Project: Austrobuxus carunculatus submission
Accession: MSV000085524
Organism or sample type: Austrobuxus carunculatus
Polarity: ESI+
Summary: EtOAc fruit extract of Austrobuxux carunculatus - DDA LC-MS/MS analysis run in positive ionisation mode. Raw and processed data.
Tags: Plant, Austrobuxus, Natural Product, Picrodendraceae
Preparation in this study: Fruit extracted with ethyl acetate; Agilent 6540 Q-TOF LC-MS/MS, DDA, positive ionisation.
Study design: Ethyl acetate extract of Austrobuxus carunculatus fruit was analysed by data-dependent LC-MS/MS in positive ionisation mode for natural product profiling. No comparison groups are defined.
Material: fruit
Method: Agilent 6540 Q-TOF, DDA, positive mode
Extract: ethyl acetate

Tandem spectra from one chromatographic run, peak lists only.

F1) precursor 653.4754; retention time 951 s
109.101; 6 / 175.112; 7 / 177.163; 8 / 283.165; 6 / 317.209; 149 /
318.208; 6 / 337.272; 10 / 373.235; 36 / 397.237; 13 / 653.475; 999

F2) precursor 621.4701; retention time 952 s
263.125; 188 / 307.227; 119 / 335.149; 122 / 341.205; 120 / 351.195; 72 /
378.320; 107 / 491.334; 999 / 492.340; 154 / 519.363; 261 / 578.590; 84

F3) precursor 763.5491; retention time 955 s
147.042; 31 / 318.180; 106 / 339.189; 6 / 468.357; 12 / 745.540; 29 /
763.549; 999

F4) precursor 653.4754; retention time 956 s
97.063; 17 / 135.117; 14 / 219.095; 14 / 315.192; 94 / 317.209; 144 /
339.290; 14 / 365.214; 9 / 371.220; 25 / 373.236; 21 / 653.475; 999

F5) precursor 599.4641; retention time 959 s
108.944; 35 / 247.128; 50 / 279.212; 49 / 303.229; 32 / 317.206; 32 /
319.224; 799 / 343.224; 152 / 412.467; 24 / 546.452; 32 / 599.465; 999

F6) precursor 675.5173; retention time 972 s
211.057; 60 / 323.181; 60 / 349.198; 70 / 393.261; 489 / 420.286; 89 /
433.294; 337 / 475.340; 56 / 573.414; 170 / 657.512; 89 / 675.518; 999

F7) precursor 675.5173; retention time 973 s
251.161; 105 / 361.272; 109 / 393.261; 206 / 433.292; 243 / 447.307; 70 /
475.339; 148 / 561.410; 91 / 573.411; 742 / 601.443; 137 / 675.516; 999

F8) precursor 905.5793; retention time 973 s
263.199; 43 / 352.217; 26 / 567.258; 153 / 568.257; 27 / 595.470; 35 /
626.273; 103 / 627.281; 396 / 673.427; 42 / 775.529; 50 / 905.579; 999

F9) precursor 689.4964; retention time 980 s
181.046; 423 / 251.124; 269 / 305.174; 208 / 377.266; 322 / 449.287; 999 /
463.304; 183 / 559.356; 193 / 560.404; 302 / 601.408; 881 / 671.484; 223

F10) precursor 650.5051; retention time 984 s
207.099; 85 / 263.126; 95 / 264.129; 65 / 277.220; 32 / 395.257; 31 /
408.276; 34 / 469.362; 58 / 519.367; 256 / 520.369; 999 / 632.493; 54

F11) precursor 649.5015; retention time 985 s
207.099; 84 / 211.070; 27 / 263.126; 81 / 313.274; 42 / 405.231; 27 /
468.357; 100 / 489.319; 25 / 519.366; 999 / 520.369; 50 / 631.488; 25

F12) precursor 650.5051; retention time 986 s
208.103; 100 / 281.135; 72 / 311.158; 57 / 339.289; 69 / 341.211; 98 /
469.363; 231 / 494.349; 66 / 519.364; 219 / 520.295; 69 / 520.370; 999
